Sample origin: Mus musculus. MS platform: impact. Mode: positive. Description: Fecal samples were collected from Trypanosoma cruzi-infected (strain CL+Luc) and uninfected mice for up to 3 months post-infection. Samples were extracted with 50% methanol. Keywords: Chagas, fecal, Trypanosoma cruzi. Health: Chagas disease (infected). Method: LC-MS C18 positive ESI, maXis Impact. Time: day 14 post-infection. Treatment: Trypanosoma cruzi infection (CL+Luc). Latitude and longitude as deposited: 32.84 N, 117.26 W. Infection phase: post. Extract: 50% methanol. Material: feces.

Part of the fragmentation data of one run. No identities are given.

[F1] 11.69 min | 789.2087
117.096:46 175.137:40 409.267:40 417.268:39 438.290:41 446.289:39 475.310:56 496.330:38 504.328:47 525.353:42 533.351:43 740.510:44 753.498:40 789.207:999

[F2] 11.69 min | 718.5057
117.095:735 175.137:496 380.249:594 389.256:666 409.270:747 438.291:908 447.295:999 467.310:822 496.332:662 505.337:834 525.353:592 563.379:746 621.418:756 679.459:737

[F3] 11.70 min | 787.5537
99.085:663 117.095:999 157.126:542 175.137:557 438.293:728 446.287:569 447.293:547 463.291:564 467.312:627 475.305:696 562.374:584 563.375:586 621.418:593 740.509:731

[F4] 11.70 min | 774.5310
175.137:38 409.268:42 424.278:44 447.293:39 453.294:59 467.313:41 482.319:45 525.354:38 540.359:41 725.498:85 725.835:142 726.171:81 754.843:49 774.532:999

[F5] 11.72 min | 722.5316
380.249:535 389.254:596 409.270:804 438.291:999 447.295:827 467.312:896 467.813:473 496.333:825 505.336:608 525.352:649 554.376:520 563.378:470 621.420:559 679.462:782

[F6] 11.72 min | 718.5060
117.095:831 175.138:531 380.249:571 389.254:673 409.270:802 438.292:999 447.296:986 467.312:916 496.333:706 505.336:801 525.352:581 563.379:837 621.421:729 679.463:772

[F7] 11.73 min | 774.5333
117.095:45 424.275:45 438.291:47 447.296:35 453.297:40 467.311:52 496.331:36 511.338:45 540.359:39 725.500:88 725.833:118 726.170:64 737.502:39 774.535:999

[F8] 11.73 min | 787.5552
117.095:891 157.126:690 175.137:999 417.271:667 438.290:606 446.288:789 467.311:681 475.312:879 496.333:899 504.332:940 533.352:641 621.418:699 737.502:732 740.177:713

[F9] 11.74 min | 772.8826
117.096:540 233.180:406 395.253:371 424.277:409 453.299:629 467.312:466 482.319:465 511.339:415 540.357:387 725.501:944 725.835:999 726.169:605 726.506:414 737.506:370

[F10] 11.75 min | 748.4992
725.502:941 725.836:999 726.171:757 726.505:351 726.837:160 727.170:54 744.507:23 744.843:225 745.181:321 745.516:211 745.847:115 746.189:41 746.515:25

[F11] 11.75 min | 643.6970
425.268:254 431.282:305 438.295:331 447.296:363 467.315:402 489.328:305 496.335:417 518.353:265 554.379:268 635.430:276 640.416:925 640.914:999 641.423:704 641.686:378

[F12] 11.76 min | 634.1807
158.969:138 226.957:277 424.777:44 446.287:45 467.317:42 511.340:37 525.352:43 533.353:39 630.674:86 630.930:111 631.180:40 631.402:124 632.404:70 634.179:999

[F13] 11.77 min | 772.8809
117.095:514 175.138:564 389.253:491 409.271:441 424.276:513 447.297:538 453.296:516 482.319:651 496.331:436 725.501:939 725.833:999 726.164:669 737.505:472 767.514:508

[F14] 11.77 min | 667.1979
226.957:117 380.250:68 389.254:62 409.270:87 438.292:77 467.314:83 496.329:113 525.854:62 554.375:70 583.399:80 583.895:62 612.420:56 621.417:56 667.199:999

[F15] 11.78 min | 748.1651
725.500:791 725.696:23 725.835:999 726.170:723 726.505:429 726.838:159 727.163:44 744.504:169 744.847:500 745.180:604 745.514:418 745.852:198 746.182:90 746.519:35

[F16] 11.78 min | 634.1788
90.981:41 158.969:141 226.956:244 403.252:36 424.272:32 431.276:32 453.291:38 496.333:39 511.343:45 525.352:59 630.926:47 631.406:102 632.406:40 634.178:999

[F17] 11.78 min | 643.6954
373.241:259 380.255:260 402.262:335 409.267:310 438.289:313 439.280:259 518.348:343 525.350:298 554.374:312 576.384:289 640.412:999 640.919:738 641.425:520 641.928:305

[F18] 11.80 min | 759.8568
117.095:54 402.263:52 409.272:58 438.290:55 460.304:44 467.317:48 489.325:47 496.334:49 518.345:42 525.351:45 740.174:88 740.509:107 740.842:61 759.858:999

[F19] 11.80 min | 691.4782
117.096:239 389.249:238 409.270:312 438.294:476 447.291:257 525.356:257 554.365:266 577.379:279 584.386:255 679.454:248 688.966:452 689.213:973 689.456:999 689.709:362

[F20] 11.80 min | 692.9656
117.095:119 157.127:89 175.137:84 381.240:88 389.250:92 409.267:107 438.289:98 446.290:90 468.300:105 475.310:89 563.374:83 689.455:129 691.465:227 692.967:999

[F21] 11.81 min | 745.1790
409.271:103 438.290:111 467.312:99 467.813:82 496.331:90 525.355:79 725.500:933 725.833:951 726.169:502 726.503:234 726.845:82 737.506:79 741.511:155 745.181:999

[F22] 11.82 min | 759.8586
117.096:48 409.274:44 431.285:42 438.293:48 460.306:54 467.314:48 489.322:40 496.336:39 518.348:44 547.369:39 621.421:42 740.173:45 740.510:53 759.859:999

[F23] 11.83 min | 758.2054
117.096:683 175.138:669 389.254:563 431.285:734 433.279:648 438.288:785 460.303:849 496.334:528 518.351:579 740.516:577 754.853:657 755.187:999 755.521:537 756.495:564

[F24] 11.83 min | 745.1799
409.271:73 438.293:101 447.298:80 467.314:111 496.335:105 496.836:71 525.353:89 679.461:71 725.501:542 725.836:601 726.172:337 726.505:171 741.513:108 745.184:999

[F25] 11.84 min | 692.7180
117.097:64 380.251:65 417.270:62 438.296:81 461.300:63 467.314:83 554.378:61 612.424:77 681.460:62 689.209:107 689.456:136 689.714:92 690.460:65 692.719:999

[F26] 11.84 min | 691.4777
175.138:413 410.263:467 438.290:388 447.293:336 467.312:379 496.334:486 525.354:352 526.346:454 533.351:336 688.961:440 689.212:912 689.458:999 689.711:483 691.478:866

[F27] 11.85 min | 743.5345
409.274:115 438.293:147 467.314:131 496.336:117 525.356:105 679.462:123 725.505:390 725.838:345 726.173:170 740.180:623 740.512:999 740.847:633 741.182:314 741.518:130

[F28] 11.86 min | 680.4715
417.270:208 446.290:158 453.299:171 525.355:205 667.437:219 677.219:250 677.413:999 677.469:230 677.711:171 677.957:604 678.205:840 678.455:814 678.704:403 678.954:259

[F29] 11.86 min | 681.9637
186.127:63 388.243:64 497.323:61 504.335:63 526.345:61 548.359:66 548.859:59 584.384:63 667.203:61 678.459:127 678.715:82 678.959:70 679.460:71 681.962:999

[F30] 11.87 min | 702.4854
115.082:376 117.097:648 226.956:999 409.274:466 447.294:548 496.335:516 525.353:464 547.380:366 681.964:677 682.212:538 698.963:580 699.463:516 699.968:380 702.488:805

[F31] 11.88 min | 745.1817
389.254:68 409.269:83 438.292:91 447.294:74 467.312:77 496.333:79 505.337:60 525.354:73 679.462:73 725.501:171 725.836:161 726.170:103 737.505:85 745.182:999

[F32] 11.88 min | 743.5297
409.270:254 438.292:250 447.296:267 467.310:262 496.333:267 525.354:228 725.499:408 725.835:445 726.167:213 737.502:204 740.175:591 740.510:999 740.845:624 741.179:301

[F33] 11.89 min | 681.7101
133.090:58 175.137:58 388.246:40 446.289:76 475.308:51 504.332:45 511.340:41 533.349:50 540.355:44 598.399:44 678.208:88 678.458:77 678.707:52 681.709:999

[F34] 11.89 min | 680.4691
117.097:179 417.265:225 446.289:155 496.330:217 540.357:187 554.368:192 677.212:165 677.409:999 677.953:306 678.202:535 678.412:284 678.451:429 678.710:257 680.469:306

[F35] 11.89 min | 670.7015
117.095:53 424.279:50 497.319:53 533.347:52 540.366:46 562.369:60 613.403:46 656.441:66 667.201:274 667.451:239 667.698:172 667.783:50 667.943:50 670.703:999

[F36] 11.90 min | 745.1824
380.250:49 409.270:71 438.290:82 447.295:63 467.313:88 496.333:80 505.336:56 525.355:56 621.420:49 679.460:61 725.502:69 725.834:83 737.504:62 745.182:999

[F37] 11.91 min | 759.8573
402.262:34 409.270:41 431.281:50 438.292:40 447.294:39 460.305:49 467.310:41 489.324:42 496.335:42 518.346:40 547.364:32 621.417:32 679.463:32 759.857:999

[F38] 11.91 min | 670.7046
99.085:43 115.080:42 226.953:52 453.297:47 460.303:43 497.321:59 511.337:60 584.393:45 655.940:45 667.199:126 667.451:188 667.695:125 667.948:73 670.700:999

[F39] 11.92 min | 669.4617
133.090:170 177.118:141 226.956:274 533.353:165 665.957:539 666.209:901 666.457:999 666.706:620 666.771:166 666.946:719 667.114:152 667.202:804 667.447:602 667.697:384

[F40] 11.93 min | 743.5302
117.096:679 409.271:837 438.291:938 447.296:898 467.314:908 467.814:596 496.333:940 505.339:664 525.356:781 554.376:619 621.422:713 679.461:700 737.505:822 740.511:999

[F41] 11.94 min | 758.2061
117.096:999 175.137:767 402.261:654 409.269:881 431.284:719 433.279:666 438.292:744 447.294:687 460.305:888 467.312:847 489.322:779 496.333:753 505.339:679 518.345:662

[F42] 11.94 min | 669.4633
158.970:168 226.956:225 446.286:160 475.308:147 533.353:150 665.957:446 666.207:999 666.464:892 666.709:468 666.954:667 667.203:546 667.451:693 667.707:186 667.957:151

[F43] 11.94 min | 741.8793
380.249:588 389.255:490 409.270:866 438.291:975 447.295:711 467.311:999 496.333:942 505.336:581 525.354:788 554.376:501 563.377:546 621.423:513 679.461:667 737.504:773

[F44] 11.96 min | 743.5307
117.096:644 389.254:557 409.271:749 438.291:981 447.297:792 467.312:999 496.333:954 505.337:676 525.354:684 563.378:574 621.420:618 679.462:715 737.505:814 740.505:557

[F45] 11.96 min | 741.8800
380.250:585 409.270:784 438.291:994 447.296:684 467.314:999 467.815:481 496.334:825 505.337:565 525.354:617 554.375:530 563.379:485 621.422:580 679.462:682 737.504:728

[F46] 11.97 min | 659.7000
424.274:39 453.299:48 467.309:58 504.331:48 511.337:44 526.348:40 645.189:54 655.947:49 656.193:247 656.442:203 656.694:156 656.938:67 657.198:41 659.696:999

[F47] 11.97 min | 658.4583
117.095:97 175.136:117 226.957:116 389.252:120 511.337:114 525.349:103 533.352:193 540.360:119 655.430:103 655.943:639 656.192:999 656.444:679 656.691:363 656.942:294

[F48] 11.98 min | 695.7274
226.956:62 438.290:61 681.456:101 681.707:156 681.961:131 682.211:70 692.226:77 692.468:660 692.716:999 692.966:877 693.220:496 693.469:280 693.721:93 695.729:404

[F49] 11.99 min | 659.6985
388.246:35 424.277:38 446.295:35 447.294:35 453.300:39 463.290:34 511.338:34 526.843:36 533.350:36 656.191:132 656.443:122 656.689:75 656.947:67 659.697:999

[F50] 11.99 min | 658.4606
446.292:176 453.291:159 460.301:171 467.818:141 475.306:158 496.326:175 525.349:167 533.354:164 540.356:164 655.942:537 656.192:969 656.443:999 656.691:588 656.945:383

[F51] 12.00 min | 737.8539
117.096:999 175.136:785 389.254:773 409.269:623 438.292:764 447.296:986 467.311:801 496.333:784 505.340:830 525.355:664 554.375:579 563.380:735 621.419:864 679.463:872

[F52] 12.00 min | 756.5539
117.095:614 175.137:566 402.263:763 409.270:871 431.283:785 438.291:999 447.297:777 460.308:822 467.312:789 489.327:718 496.335:806 518.346:801 547.366:633 737.505:600

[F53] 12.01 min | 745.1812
380.249:47 409.270:67 438.291:89 447.295:63 467.312:95 467.813:47 496.332:80 496.834:46 505.337:48 525.353:69 554.375:46 679.460:57 737.503:70 745.181:999

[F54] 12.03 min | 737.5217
117.095:999 175.137:630 380.249:453 389.256:608 409.272:671 438.292:781 447.295:853 467.310:757 496.333:621 505.337:631 525.353:441 563.380:480 621.420:597 679.463:673

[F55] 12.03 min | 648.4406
226.954:58 395.250:57 402.262:62 431.281:55 467.312:72 644.932:191 645.188:316 645.435:510 645.685:273 645.930:82 646.184:61 646.428:138 646.940:86 648.440:999

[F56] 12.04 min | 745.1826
117.096:47 380.249:50 389.253:50 409.270:70 438.290:82 447.295:67 467.312:91 496.333:76 505.336:54 525.353:67 621.419:47 679.461:60 737.502:67 745.182:999

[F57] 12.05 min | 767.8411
226.954:48 744.847:996 745.181:999 745.516:662 745.852:409 746.186:169 746.519:45 763.844:36 764.185:156 764.522:207 764.859:151 765.196:90 765.262:32 765.522:68

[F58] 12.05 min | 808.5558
99.085:42 117.096:57 175.138:45 233.177:40 409.270:38 417.267:46 446.286:53 447.294:48 475.308:48 496.331:43 504.329:50 525.351:37 759.857:55 808.556:999

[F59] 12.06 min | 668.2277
117.096:263 158.968:257 226.955:505 389.240:246 438.289:253 467.309:292 467.812:255 496.332:336 525.356:266 621.405:246 665.954:999 666.208:909 666.458:952 666.712:420

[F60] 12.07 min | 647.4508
117.095:177 175.136:155 313.201:196 388.248:154 447.298:173 453.298:203 482.324:176 518.343:155 540.361:235 644.935:922 645.184:999 645.435:922 645.684:505 645.944:200
